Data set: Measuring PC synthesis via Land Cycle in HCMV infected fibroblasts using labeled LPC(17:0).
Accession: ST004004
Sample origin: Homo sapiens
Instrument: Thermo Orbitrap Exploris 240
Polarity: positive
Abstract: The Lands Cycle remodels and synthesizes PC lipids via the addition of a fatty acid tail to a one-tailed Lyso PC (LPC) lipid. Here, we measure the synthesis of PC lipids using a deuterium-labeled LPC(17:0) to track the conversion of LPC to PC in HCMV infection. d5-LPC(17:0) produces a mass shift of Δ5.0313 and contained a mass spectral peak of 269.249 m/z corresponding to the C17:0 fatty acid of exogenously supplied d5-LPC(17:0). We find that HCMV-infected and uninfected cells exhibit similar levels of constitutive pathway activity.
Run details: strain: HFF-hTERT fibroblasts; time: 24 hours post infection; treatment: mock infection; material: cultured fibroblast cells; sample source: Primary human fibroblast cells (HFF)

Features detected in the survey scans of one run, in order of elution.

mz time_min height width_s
506.433 6.72 1.4e5 6
1016.505 6.72 1.0e5 3
974.668 6.72 8.4e4 3
221.117 6.72 8.3e4 20
1061.486 6.72 7.6e4 6
258.270 6.72 7.5e4 16
716.522 6.73 7.0e5 11
721.585 6.73 4.5e5 8
661.527 6.73 2.7e5 6
762.505 6.73 2.4e5 6
947.500 6.73 1.9e5 6
1818.084 6.73 1.7e5 3
932.028 6.73 1.5e5 4
425.174 6.73 8.8e4 11
715.574 6.74 4.9e5 9
341.268 6.74 3.5e5 11
691.575 6.74 3.3e5 8
799.545 6.74 1.4e5 4
736.585 6.74 1.4e5 8
783.572 6.74 7.6e4 6
1074.691 6.76 4.3e5 4
766.537 6.76 4.2e5 13
341.305 6.76 1.3e5 7
538.519 6.76 1.2e5 4
419.262 6.76 1.0e5 11
750.563 6.77 6.0e5 12
520.509 6.77 3.2e5 3
795.549 6.77 3.1e5 8
828.540 6.77 2.8e5 5
784.584 6.77 2.4e5 5
504.405 6.77 2.1e5 16
722.588 6.77 2.0e5 7
776.520 6.77 2.0e5 8
714.504 6.77 1.3e5 9
442.228 6.77 1.3e5 17
787.526 6.79 6.1e5 10
892.589 6.79 5.7e5 6
1283.796 6.79 5.3e5 5
783.514 6.79 4.9e5 10
897.545 6.79 4.8e5 4
810.533 6.79 4.3e5 7
728.575 6.79 4.0e5 6
904.662 6.79 3.6e5 7
716.577 6.79 3.3e5 8
875.563 6.79 2.6e5 5
557.452 6.79 2.6e5 12
694.528 6.79 2.3e5 11
692.577 6.79 2.0e5 5
400.181 6.79 2.0e5 20
771.617 6.79 1.9e5 10
772.644 6.79 1.9e5 7
808.584 6.79 1.8e5 7
809.514 6.79 1.2e5 8
935.560 6.80 6.4e5 5
551.371 6.80 6.2e5 16
861.530 6.80 3.7e5 9
653.549 6.80 3.7e5 5
612.519 6.80 3.3e5 12
913.578 6.80 3.1e5 4
371.264 6.80 2.8e5 8
743.586 6.80 2.4e5 7
791.538 6.80 2.0e5 7
492.426 6.80 1.5e5 54
1613.117 6.80 1.5e5 5
612.181 6.80 1.5e5 13
1552.889 6.80 1.3e5 9
757.043 6.81 3.1e5 7
1076.841 6.81 3.0e5 4
771.549 6.81 2.1e5 8
731.033 6.81 1.8e5 7
274.274 6.81 1.7e5 29
786.515 6.81 1.7e5 11
228.965 6.81 1.6e5 11
885.571 6.81 1.5e5 4
730.030 6.81 1.5e5 4
761.218 6.81 1.3e5 22
548.467 6.81 9.9e4 25
664.527 6.83 2.8e5 11
723.049 6.83 2.5e5 8
823.523 6.83 2.2e5 10
663.453 6.83 1.7e5 12
651.567 6.84 3.7e5 10
802.490 6.84 3.2e5 7
530.420 6.84 2.9e5 17
957.542 6.84 1.3e5 7
738.506 6.85 6.6e5 6
785.512 6.85 4.9e5 14
765.642 6.85 4.1e5 6
613.514 6.85 3.2e5 7
569.477 6.85 2.7e5 6
855.513 6.85 2.6e5 11
764.533 6.85 2.5e5 14
798.562 6.85 2.3e5 4
760.487 6.85 1.5e5 3
532.470 6.87 3.1e5 3
806.491 6.87 2.8e5 15
808.510 6.87 2.3e5 11
794.045 6.87 1.7e5 6
1159.928 6.87 1.5e5 4
668.582 6.88 4.7e5 10
1249.814 6.88 3.7e5 5
510.488 6.88 3.6e5 4
423.381 6.88 2.9e5 3
840.609 6.88 1.9e5 14
490.228 6.88 1.5e5 10
846.657 6.88 1.1e5 7
720.544 6.89 6.5e5 13
835.528 6.89 3.8e5 11
854.568 6.89 3.4e5 14
999.288 6.89 3.4e5 3
453.394 6.89 3.2e5 5
998.287 6.89 2.8e5 3
817.543 6.89 1.5e5 5
531.424 6.89 1.3e5 15
721.460 6.89 1.3e5 3
811.603 6.89 1.1e5 11
792.553 6.91 5.9e5 17
838.548 6.91 3.1e5 7
881.509 6.91 2.8e5 6
856.605 6.91 2.6e5 3
965.616 6.91 2.4e5 7
448.269 6.91 1.0e5 7
880.506 6.92 3.1e5 10
762.505 6.92 8.7e4 6
368.389 6.94 6.6e5 4
702.587 6.94 4.0e5 4
724.569 6.94 3.0e5 4
832.507 6.94 2.9e5 13
820.506 6.94 1.9e5 12
960.660 6.94 1.9e5 7
714.506 6.94 1.3e5 7
579.402 6.94 1.0e5 6
810.524 6.95 7.0e5 17
693.613 6.95 5.2e5 11
449.396 6.95 4.8e5 4
427.414 6.95 3.4e5 4
668.618 6.95 2.9e5 6
444.441 6.95 2.4e5 4
766.595 6.95 2.3e5 8
813.497 6.95 2.2e5 4
856.506 6.95 1.9e5 7
786.478 6.95 9.5e4 6
471.214 6.95 9.0e4 7
734.569 6.96 5.0e5 6
385.347 6.96 3.9e5 4
712.488 6.96 3.6e5 4
751.571 6.96 3.6e5 11
1226.807 6.96 1.6e5 3
912.637 6.96 1.5e5 4
734.470 6.96 1.4e5 4
890.655 6.96 1.4e5 3
796.506 6.98 3.4e5 9
1440.893 6.98 2.5e5 3
814.548 6.98 1.8e5 5
770.558 6.98 1.4e5 10
830.568 6.99 6.5e5 12
1194.817 6.99 4.2e5 6
694.617 6.99 3.1e5 13
760.218 6.99 3.1e5 20
927.532 6.99 2.6e5 4
990.699 7.00 5.9e5 4
736.585 7.00 5.7e5 11
1800.134 7.00 2.3e5 3
937.557 7.00 1.8e5 3
1001.530 7.00 1.8e5 7
795.559 7.00 1.7e5 7
748.644 7.00 1.5e5 6
1488.891 7.02 6.4e5 5
558.485 7.02 5.7e5 3
662.500 7.02 3.2e5 13
828.610 7.02 1.4e5 13
802.595 7.02 1.0e5 9
776.520 7.03 3.0e5 3
489.415 7.03 2.3e5 10
858.584 7.03 1.8e5 4
549.487 7.03 1.7e5 6
804.610 7.03 1.4e5 10
1259.796 7.04 7.4e5 4
209.117 7.04 6.5e5 18
497.358 7.04 6.3e5 6
759.562 7.04 5.6e5 5
1309.836 7.04 3.8e5 5
603.534 7.04 2.9e5 6
746.511 7.04 2.9e5 5
377.215 7.04 2.7e5 15
279.159 7.04 2.3e5 11
402.208 7.04 1.9e5 8
419.243 7.04 1.3e5 9
484.269 7.06 5.9e5 6
818.568 7.06 4.2e5 11
831.572 7.06 4.0e5 11
404.207 7.06 4.0e5 9
466.259 7.06 3.4e5 31
864.704 7.06 3.4e5 4
660.614 7.06 2.8e5 6
251.164 7.06 2.2e5 3
500.277 7.06 2.1e5 7
512.504 7.06 2.0e5 3
786.599 7.06 1.7e5 14
420.219 7.06 1.6e5 12
419.262 7.06 1.5e5 11
760.585 7.07 6.9e5 4
655.566 7.07 5.8e5 7
915.594 7.07 4.7e5 6
492.426 7.07 4.6e5 8
719.629 7.07 4.0e5 9
937.576 7.07 3.4e5 5
577.519 7.07 3.2e5 7
884.599 7.07 2.9e5 3
517.446 7.07 2.8e5 11
663.503 7.07 2.3e5 6
729.578 7.07 1.7e5 9
341.305 7.07 1.5e5 4
623.503 7.08 5.4e5 4
824.579 7.08 4.4e5 3
1281.860 7.08 4.4e5 4
394.347 7.08 3.5e5 11
496.361 7.08 3.0e5 6
562.410 7.08 2.7e5 9
1279.825 7.08 2.5e5 3
531.462 7.08 2.4e5 14
575.503 7.08 2.3e5 4
395.226 7.08 2.1e5 37
972.733 7.10 5.8e5 3
554.514 7.10 4.7e5 3
811.528 7.10 3.6e5 6
1307.794 7.10 2.9e5 3
826.558 7.10 2.6e5 8
891.526 7.10 2.3e5 7
536.165 7.10 1.5e5 15
339.345 7.10 1.4e5 5
524.503 7.11 4.9e5 5
800.579 7.11 3.9e5 5
810.681 7.11 2.8e5 6
739.571 7.11 2.7e5 13
792.610 7.11 2.5e5 12
479.320 7.11 2.0e5 15
816.505 7.11 1.8e5 7
479.392 7.11 1.5e5 5
794.589 7.12 6.9e5 4
891.594 7.12 5.7e5 6
738.503 7.12 5.7e5 7
903.594 7.12 4.2e5 5
766.475 7.12 3.9e5 4
808.485 7.12 3.3e5 6
762.600 7.12 2.9e5 12
774.660 7.12 2.6e5 7
654.400 7.12 2.5e5 4
777.562 7.12 2.3e5 6
1311.809 7.12 2.1e5 3
910.624 7.12 1.5e5 8
913.576 7.14 5.6e5 8
882.621 7.14 4.2e5 7
839.512 7.14 4.0e5 10
904.596 7.14 4.0e5 9
799.545 7.14 3.8e5 5
546.486 7.14 3.4e5 3
819.558 7.14 2.5e5 5
755.036 7.14 2.5e5 10
483.271 7.14 2.2e5 13
228.965 7.14 1.8e5 16
906.678 7.15 2.8e5 6
678.543 7.15 2.6e5 13
572.436 7.15 1.7e5 30
1357.833 7.17 5.7e5 4
1335.851 7.17 4.1e5 5
812.494 7.17 3.5e5 11
710.511 7.17 3.0e5 6
816.550 7.17 2.6e5 6
464.264 7.17 1.6e5 15
279.093 7.17 1.5e5 6
880.602 7.18 6.1e5 5
413.266 7.18 4.4e5 18
624.236 7.18 2.2e5 23
768.044 7.18 2.0e5 6
856.504 7.18 2.0e5 4
834.501 7.19 5.1e5 5
509.504 7.19 3.9e5 6
872.537 7.19 3.3e5 11
686.200 7.19 3.2e5 27
802.558 7.19 2.0e5 18
540.535 7.21 5.3e5 9
793.567 7.21 5.2e5 5
891.677 7.21 4.2e5 6
900.667 7.21 3.2e5 9
611.184 7.21 3.1e5 4
820.523 7.21 2.8e5 10
726.504 7.21 2.1e5 4
838.509 7.21 1.9e5 8
453.394 7.21 1.9e5 8
743.605 7.21 1.9e5 6
415.037 7.22 6.2e5 3
1080.740 7.22 3.4e5 4
798.525 7.22 2.2e5 10
889.527 7.22 2.0e5 9
757.543 7.22 1.5e5 6
281.051 7.23 3.4e5 3
645.576 7.23 2.3e5 10
520.363 7.23 2.0e5 34
625.518 7.23 1.8e5 6
826.594 7.23 1.8e5 6
833.240 7.23 1.7e5 8
810.501 7.25 5.7e5 6
714.542 7.25 5.6e5 9
848.537 7.25 5.2e5 12
762.580 7.25 4.0e5 13
521.136 7.25 2.8e5 3
1581.115 7.25 2.6e5 6
1251.829 7.26 6.0e5 3
750.584 7.26 6.0e5 3
541.446 7.26 5.8e5 9
674.511 7.26 5.7e5 7
728.603 7.26 4.7e5 4
586.487 7.26 4.7e5 8
855.569 7.26 3.0e5 10
698.254 7.26 2.6e5 6
1603.097 7.26 2.6e5 8
1098.910 7.26 2.5e5 8
873.541 7.26 2.3e5 10
698.511 7.26 1.8e5 6
1624.073 7.26 1.8e5 5
698.628 7.26 1.8e5 9
797.527 7.26 1.8e5 6
1128.737 7.27 5.9e5 6
572.488 7.27 4.6e5 8
561.482 7.27 3.5e5 9
828.513 7.27 2.7e5 9
892.681 7.27 1.9e5 7
419.262 7.27 1.9e5 4
612.181 7.27 1.2e5 17
1103.866 7.29 7.2e5 7
906.618 7.29 5.3e5 3
526.293 7.29 2.7e5 11
502.352 7.29 2.3e5 28
854.565 7.30 5.8e5 11
426.366 7.30 5.3e5 8
715.546 7.30 3.4e5 13
1580.112 7.30 3.1e5 9
341.269 7.30 2.4e5 8
692.522 7.31 6.0e5 4
441.225 7.31 5.3e5 17
498.392 7.31 3.6e5 6
868.641 7.31 3.6e5 11
804.610 7.31 3.1e5 11
423.214 7.31 2.7e5 20
865.527 7.31 2.5e5 11
856.504 7.31 2.4e5 8
399.338 7.33 5.6e5 10
502.293 7.33 5.1e5 12
1104.870 7.33 4.2e5 8
800.518 7.33 2.2e5 5
483.271 7.33 2.1e5 8
691.546 7.34 7.3e5 10
736.527 7.34 4.7e5 11
917.609 7.34 4.5e5 4
786.482 7.34 4.3e5 2
860.539 7.34 3.3e5 20
705.580 7.34 3.1e5 7
750.660 7.34 1.7e5 8
792.490 7.35 7.2e5 5
939.591 7.35 4.1e5 3
862.555 7.35 3.8e5 20
657.582 7.35 3.2e5 5
898.553 7.35 2.9e5 11
235.169 7.35 1.9e5 14
1496.042 7.35 1.6e5 4
821.587 7.37 5.8e5 15
489.415 7.37 2.5e5 6
1538.077 7.37 2.4e5 4
576.475 7.38 7.5e5 4
563.519 7.38 6.9e5 4
1472.048 7.38 5.4e5 3
1101.943 7.38 4.3e5 3
1468.924 7.39 7.3e5 5
685.435 7.39 5.9e5 6
722.526 7.39 5.6e5 4
1201.968 7.39 4.5e5 3
607.391 7.39 3.3e5 6
707.490 7.39 3.1e5 5
651.620 7.39 2.4e5 3
586.438 7.39 2.2e5 8
624.655 7.39 1.2e5 5
1490.907 7.41 6.8e5 4
743.541 7.41 6.2e5 6
776.675 7.41 4.3e5 3
1514.079 7.41 4.2e5 5
730.574 7.41 4.0e5 5
1470.029 7.41 3.9e5 4
361.274 7.41 3.7e5 8
1485.952 7.41 3.2e5 5
526.316 7.41 3.0e5 18
828.574 7.42 5.6e5 10
1458.089 7.42 5.5e5 3
740.557 7.42 5.2e5 15
1464.040 7.42 4.3e5 4
1509.106 7.42 3.9e5 5
1482.087 7.42 2.9e5 5
1442.058 7.43 7.1e5 4
1333.833 7.43 5.4e5 4
660.592 7.43 4.2e5 6
